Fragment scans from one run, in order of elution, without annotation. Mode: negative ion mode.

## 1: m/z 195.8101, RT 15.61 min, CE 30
ms2 = {195.8100: 990, 174.9995: 43, 164.8346: 95, 160.8404: 999, 154.9915: 34, 130.9909: 442}

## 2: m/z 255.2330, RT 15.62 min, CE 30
ms2 = {255.2337: 999, 214.9941: 5, 170.9862: 11}

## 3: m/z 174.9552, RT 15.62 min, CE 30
ms2 = {174.9554: 120, 160.9756: 80, 154.9915: 99, 146.9608: 999, 130.0166: 31, 118.9647: 87, 111.0052: 37}

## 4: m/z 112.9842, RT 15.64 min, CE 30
ms2 = {112.9837: 60, 68.9942: 999}

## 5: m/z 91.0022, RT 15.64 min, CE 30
ms2 = {79.5624: 467, 78.1943: 494, 71.8893: 999}

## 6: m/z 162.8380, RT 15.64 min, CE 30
ms2 = {162.8379: 999, 145.0284: 16, 144.0313: 29, 142.9911: 66, 131.0123: 38, 118.9919: 207, 102.9997: 17, 92.9938: 34, 89.0033: 20, 79.9475: 15, 66.9216: 13}

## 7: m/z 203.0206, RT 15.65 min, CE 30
ms2 = {158.0108: 999, 157.0151: 363, 130.0166: 185, 129.0198: 72}

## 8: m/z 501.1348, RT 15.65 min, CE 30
ms2 = {501.1396: 999, 480.9970: 6, 460.9917: 5, 440.9853: 10}

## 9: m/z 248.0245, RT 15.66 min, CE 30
ms2 = {228.9901: 110, 226.9950: 115, 221.0266: 121, 220.0295: 137, 219.0261: 231, 218.0306: 361, 217.0359: 126, 203.0145: 572, 202.0195: 999, 201.0212: 196, 188.9969: 60, 184.0007: 183, 178.9927: 60, 176.9971: 99, 175.0190: 381, 174.0240: 686, 173.0269: 132, 156.0122: 88, 131.0123: 81, 112.9848: 68, 103.0007: 238, 102.0036: 92}

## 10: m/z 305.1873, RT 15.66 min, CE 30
ms2 = {288.0333: 195, 287.0389: 201, 284.9978: 32, 264.9908: 52, 262.0400: 59, 261.0905: 81, 244.9830: 37, 244.0292: 55, 243.0307: 32, 235.1910: 89, 234.1875: 999, 220.9829: 36, 185.0596: 37, 175.0192: 215, 174.0241: 443, 173.0263: 137, 145.0284: 31, 131.0119: 54, 130.0167: 62, 87.0184: 45}

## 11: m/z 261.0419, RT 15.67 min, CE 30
ms2 = {261.0397: 98, 244.0256: 87, 243.0308: 90, 219.0269: 34, 218.0310: 266, 217.0328: 171, 216.0385: 34, 131.0123: 623, 130.0166: 999, 129.0198: 268}

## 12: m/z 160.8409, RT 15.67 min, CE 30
ms2 = {160.8403: 999, 140.9962: 17, 132.9799: 77, 131.9834: 37, 130.9952: 13, 120.9902: 21, 116.9273: 57, 105.0158: 21, 99.0434: 20, 87.0074: 14, 86.0085: 16, 72.9502: 15, 59.0124: 15, 57.0333: 27}

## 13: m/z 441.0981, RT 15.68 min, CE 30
ms2 = {441.0996: 999, 400.9867: 28, 398.1157: 80, 397.1083: 829, 380.9835: 31, 353.1212: 46, 347.0575: 42, 340.9814: 27, 336.9917: 25, 321.0785: 50, 316.9817: 71, 303.0687: 35, 135.0071: 75, 93.0330: 27}

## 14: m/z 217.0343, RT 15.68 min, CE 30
ms2 = {217.0328: 999, 212.7514: 5, 200.0194: 40, 199.0223: 22, 197.0031: 6, 172.0273: 152, 171.0302: 52, 152.9959: 10, 144.0312: 53, 143.0348: 16, 131.0123: 6, 113.0030: 6, 87.0051: 61, 86.0084: 68, 85.0125: 7}

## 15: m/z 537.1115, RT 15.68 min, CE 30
ms2 = {502.1394: 167, 501.1386: 999, 476.9799: 33}

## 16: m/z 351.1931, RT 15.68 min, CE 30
ms2 = {333.0368: 120, 330.9998: 184, 315.0318: 165, 310.9978: 172, 307.3012: 153, 306.2513: 121, 305.1866: 188, 290.9867: 256, 283.2580: 135, 255.2337: 206, 246.9993: 344, 234.1845: 999, 226.9917: 345, 219.0273: 691, 198.7775: 124, 149.9041: 117, 96.9584: 263, 71.9292: 98}

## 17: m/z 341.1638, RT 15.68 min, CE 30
ms2 = {305.1869: 368, 300.9876: 64, 260.1657: 117, 254.9864: 170, 236.9973: 398, 235.1903: 97, 234.1844: 999, 216.9875: 278, 184.0134: 97, 183.0106: 213, 87.0182: 73, 83.0487: 184}

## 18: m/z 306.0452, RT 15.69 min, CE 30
ms2 = {289.0327: 57, 288.0336: 157, 287.0398: 68, 262.0381: 44, 261.0917: 72, 244.0288: 31, 235.1903: 207, 234.1877: 999, 185.0593: 43, 175.0192: 278, 174.0242: 237, 173.0265: 38, 131.0122: 54, 130.0167: 43}

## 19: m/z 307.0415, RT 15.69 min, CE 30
ms2 = {289.0327: 395, 288.0334: 330, 286.9933: 37, 266.9870: 206, 263.1647: 63, 263.0350: 161, 262.0385: 100, 246.9993: 43, 245.0230: 88, 244.0256: 80, 236.1933: 114, 235.1904: 629, 234.1868: 147, 219.1745: 35, 219.0268: 42, 218.0310: 82, 216.9904: 36, 175.0192: 999, 174.0220: 370, 131.0120: 237, 130.0164: 109}

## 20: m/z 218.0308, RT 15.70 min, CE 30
ms2 = {218.0310: 999, 201.0158: 17, 200.0197: 21, 199.0223: 6, 178.9926: 6, 173.0223: 98, 172.0274: 100, 171.0302: 8, 145.0282: 29, 144.0312: 39, 143.0348: 5, 131.0123: 7, 130.0152: 9, 87.0050: 60, 86.0086: 30}

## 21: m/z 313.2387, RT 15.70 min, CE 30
ms2 = {313.2407: 649, 295.2272: 70, 292.9790: 42, 282.0455: 72, 272.9749: 32, 269.2155: 39, 264.9882: 34, 255.2337: 57, 252.9899: 48, 251.2396: 50, 244.9830: 33, 234.1878: 30, 171.1024: 32, 91.0207: 276, 75.0074: 85, 59.0125: 999}

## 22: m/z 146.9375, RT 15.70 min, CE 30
ms2 = {131.1959: 877, 128.2201: 807, 102.9472: 840, 84.7344: 805, 72.2636: 922, 71.9842: 999, 56.3643: 795, 52.0964: 805}

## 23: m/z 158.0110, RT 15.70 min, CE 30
ms2 = {158.0109: 290, 131.0123: 989, 130.0153: 999, 129.0198: 107, 114.9872: 125, 113.0589: 49, 102.9878: 53, 97.0644: 33, 92.9938: 46, 87.0051: 34}

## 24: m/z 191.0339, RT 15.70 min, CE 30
ms2 = {170.9883: 48, 160.8422: 66, 146.9372: 332, 130.0163: 67, 103.9188: 47, 102.9472: 999, 87.9237: 42, 58.9932: 155}

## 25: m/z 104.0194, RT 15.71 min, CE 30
ms2 = {69.7418: 999, 63.4863: 140}

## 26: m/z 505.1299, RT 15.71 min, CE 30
ms2 = {505.1311: 152, 462.1402: 167, 461.1413: 999, 433.1430: 76, 425.1067: 77, 419.1278: 63, 382.1145: 42, 381.1100: 338, 340.9874: 32, 97.0281: 114, 70.9856: 30}

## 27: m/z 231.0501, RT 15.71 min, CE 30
ms2 = {231.0515: 999, 212.8721: 13, 210.9992: 45, 190.9915: 26, 187.8707: 36, 186.9266: 13, 185.8742: 20, 182.9878: 14, 173.0658: 11, 170.9857: 16, 147.0048: 12, 144.9887: 11, 130.9909: 13, 130.0166: 10, 116.9273: 19, 115.9193: 24, 101.0209: 22, 100.0248: 19, 99.9243: 30, 87.0051: 44, 86.0085: 35, 65.8839: 11}

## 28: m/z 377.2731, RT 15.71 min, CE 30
ms2 = {336.9917: 616, 316.9817: 868, 292.9837: 999, 243.2465: 519, 72.9514: 448, 50.9301: 482}

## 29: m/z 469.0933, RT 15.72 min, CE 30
ms2 = {469.0953: 646, 428.9828: 31, 426.1070: 69, 425.1075: 401, 382.1148: 131, 381.1107: 999}

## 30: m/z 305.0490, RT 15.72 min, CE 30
ms2 = {288.0336: 182, 287.0395: 197, 286.0400: 51, 264.9912: 49, 262.0394: 62, 261.0914: 60, 244.9830: 40, 244.0292: 36, 243.0307: 35, 235.1902: 80, 234.1877: 999, 175.0193: 183, 174.0241: 379, 173.0272: 133, 131.0121: 48, 130.0165: 59, 87.0182: 44}

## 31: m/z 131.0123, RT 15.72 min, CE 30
ms2 = {112.7278: 209, 97.7162: 308, 87.0436: 208, 70.3634: 999, 61.9122: 244, 51.2658: 239}

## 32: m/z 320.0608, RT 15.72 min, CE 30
ms2 = {303.0486: 197, 302.0496: 901, 301.0520: 280, 289.0333: 133, 288.7166: 94, 288.0318: 477, 287.0395: 211, 278.9841: 122, 276.0549: 281, 260.9956: 188, 258.0414: 127, 254.9864: 125, 240.9881: 130, 216.9904: 178, 214.9942: 262, 189.0358: 500, 188.0394: 465, 175.0190: 931, 174.0241: 999, 145.0284: 141, 131.0123: 174, 130.0166: 245}

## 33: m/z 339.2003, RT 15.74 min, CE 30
ms2 = {339.2025: 999, 183.0097: 8}

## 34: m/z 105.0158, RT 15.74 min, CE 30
ms2 = {102.6447: 438, 100.5076: 415, 71.3466: 999, 63.6598: 478, 53.5027: 454, 50.3874: 374}

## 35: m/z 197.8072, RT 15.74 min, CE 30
ms2 = {197.8081: 999, 178.9904: 26, 162.8380: 772, 161.8413: 27, 160.8403: 308, 131.0123: 28, 130.0152: 28, 97.9530: 24, 73.9045: 25}

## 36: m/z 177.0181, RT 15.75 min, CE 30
ms2 = {177.0172: 833, 156.9890: 95, 147.0082: 160, 146.0108: 87, 145.0284: 106, 141.8672: 230, 132.0119: 763, 131.0135: 713, 130.0166: 238, 113.0008: 924, 102.0036: 135, 92.9947: 999}

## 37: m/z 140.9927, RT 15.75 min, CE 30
ms2 = {90.7112: 536, 71.7375: 999, 65.3796: 606, 59.8881: 556}

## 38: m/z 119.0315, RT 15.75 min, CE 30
ms2 = {105.7000: 502, 94.7387: 569, 81.5957: 490, 71.5173: 999, 53.6437: 485}

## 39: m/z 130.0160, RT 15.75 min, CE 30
ms2 = {79.4347: 997, 61.6630: 999}

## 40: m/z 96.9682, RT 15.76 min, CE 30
ms2 = {79.9556: 52, 78.9574: 999}

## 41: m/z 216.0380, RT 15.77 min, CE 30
ms2 = {216.0384: 999, 199.0223: 60, 198.0273: 26, 197.0031: 41, 194.9888: 21, 176.9971: 14, 171.0304: 149, 152.9959: 18, 143.0348: 49, 133.0090: 17, 130.0166: 15, 113.0030: 23, 111.0074: 20, 87.0051: 44, 86.0084: 90, 85.0125: 40, 69.9449: 44}

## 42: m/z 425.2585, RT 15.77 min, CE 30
ms2 = {425.2572: 646, 382.1142: 136, 381.1105: 999}

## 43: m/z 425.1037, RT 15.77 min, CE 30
ms2 = {425.1067: 388, 382.1146: 118, 381.1105: 999}

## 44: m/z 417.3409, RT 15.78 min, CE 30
ms2 = {396.9954: 235, 376.9877: 201, 361.0375: 157, 356.9793: 249, 345.2433: 224, 272.9963: 260, 248.9959: 319, 235.9723: 171, 228.9901: 210, 185.1480: 142, 150.1673: 150, 149.0272: 999, 94.9788: 211}

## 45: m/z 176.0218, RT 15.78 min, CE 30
ms2 = {176.0204: 205, 162.8478: 35, 160.9758: 108, 155.1490: 36, 154.9915: 92, 147.9630: 88, 146.9608: 999, 146.0108: 89, 131.0137: 159, 130.0165: 200, 118.9647: 158, 113.0006: 278, 112.8505: 34, 111.0052: 50, 92.9947: 270, 87.0051: 43, 78.9580: 40, 73.9033: 43, 60.0665: 40}

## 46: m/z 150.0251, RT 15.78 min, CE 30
ms2 = {150.0226: 63, 131.0119: 727, 130.0165: 509, 105.0157: 999, 104.0194: 618}

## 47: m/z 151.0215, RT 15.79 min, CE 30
ms2 = {151.0192: 68, 131.0121: 555, 130.0166: 132, 122.9514: 40, 105.0157: 999, 104.0196: 134, 76.9201: 35, 73.9931: 34, 55.9587: 32}

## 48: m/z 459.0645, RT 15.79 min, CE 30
ms2 = {459.0638: 999, 416.0751: 106, 415.0719: 866, 386.3139: 52}

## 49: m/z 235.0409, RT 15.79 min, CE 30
ms2 = {235.0433: 138, 218.0313: 620, 217.0326: 420, 216.0385: 50, 214.9941: 268, 194.9888: 103, 189.0359: 388, 188.0385: 191, 175.0193: 52, 174.0225: 165, 173.0269: 62, 170.9857: 85, 159.0083: 141, 150.9999: 37, 145.0284: 136, 131.0123: 109, 127.0168: 55, 105.0158: 82, 104.0195: 87, 102.9997: 999, 102.0037: 185, 89.0034: 308}

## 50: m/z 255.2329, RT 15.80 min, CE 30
ms2 = {255.2337: 999, 235.0023: 17, 218.2602: 6, 214.9942: 29, 211.2057: 9, 194.9862: 21, 184.0016: 8, 170.9858: 48, 169.1743: 6, 151.0157: 13, 142.9910: 15, 72.9301: 6, 68.8813: 7}

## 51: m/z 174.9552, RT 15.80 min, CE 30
ms2 = {174.9555: 99, 160.9756: 106, 154.9912: 73, 146.9608: 999, 130.0166: 35, 118.9647: 83, 111.0052: 31}

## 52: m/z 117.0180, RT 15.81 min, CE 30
ms2 = {114.6700: 222, 100.1682: 239, 73.0280: 999, 71.0009: 616}

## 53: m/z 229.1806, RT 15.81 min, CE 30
ms2 = {229.1804: 217, 208.9846: 58, 185.8741: 76, 99.9243: 33, 92.9947: 39, 59.0125: 999}

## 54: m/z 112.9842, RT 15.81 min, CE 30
ms2 = {112.9848: 55, 72.5248: 33, 68.9943: 999}

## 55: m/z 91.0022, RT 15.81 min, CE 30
ms2 = {71.8904: 999, 66.3157: 568, 60.1372: 535}

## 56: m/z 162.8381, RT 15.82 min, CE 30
ms2 = {162.8379: 999, 145.0284: 19, 144.0313: 19, 142.9908: 56, 131.0123: 35, 130.0166: 28, 118.9918: 151, 116.9993: 11, 107.0360: 11, 101.8786: 9, 92.9938: 26, 89.0033: 25, 87.9464: 9}

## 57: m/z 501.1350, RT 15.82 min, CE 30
ms2 = {501.1395: 999}

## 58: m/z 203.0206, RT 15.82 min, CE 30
ms2 = {158.0108: 999, 157.0152: 371, 130.0166: 192, 129.0197: 69}

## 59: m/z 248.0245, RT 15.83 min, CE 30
ms2 = {228.9901: 95, 226.9950: 83, 221.0266: 100, 220.0295: 124, 219.0268: 204, 218.0301: 342, 217.0355: 170, 203.0142: 623, 202.0195: 999, 201.0215: 166, 185.8742: 80, 184.0015: 234, 176.9948: 98, 175.0192: 532, 174.0241: 854, 173.0269: 146, 156.0122: 73, 131.0123: 116, 130.0166: 85, 112.9848: 75, 103.0006: 199, 102.0036: 114}

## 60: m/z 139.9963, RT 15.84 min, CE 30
ms2 = {127.8916: 946, 116.9813: 932, 100.2777: 933, 77.3035: 882, 76.4862: 878, 59.5432: 938, 54.2154: 999}

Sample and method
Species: Homo sapiens
MS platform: Agilent 6545 QTOF
Study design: Metabolomic profiling of triple-negative breast cancer MDA-MB-231 cells with or without knockdown of the histone demethylase KDM2B. Control (empty vector) and shKDM2B cells were compared, with four biological replicates each, in positive and negative ionization modes.
Preparation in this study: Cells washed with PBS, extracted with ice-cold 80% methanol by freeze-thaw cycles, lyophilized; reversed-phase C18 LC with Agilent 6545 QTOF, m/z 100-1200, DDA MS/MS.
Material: breast cancer cells
Extract: 80% methanol
Genotype: KDM2B knockdown (shKDM2B)
Strain: MDA-MB-231
Dataset: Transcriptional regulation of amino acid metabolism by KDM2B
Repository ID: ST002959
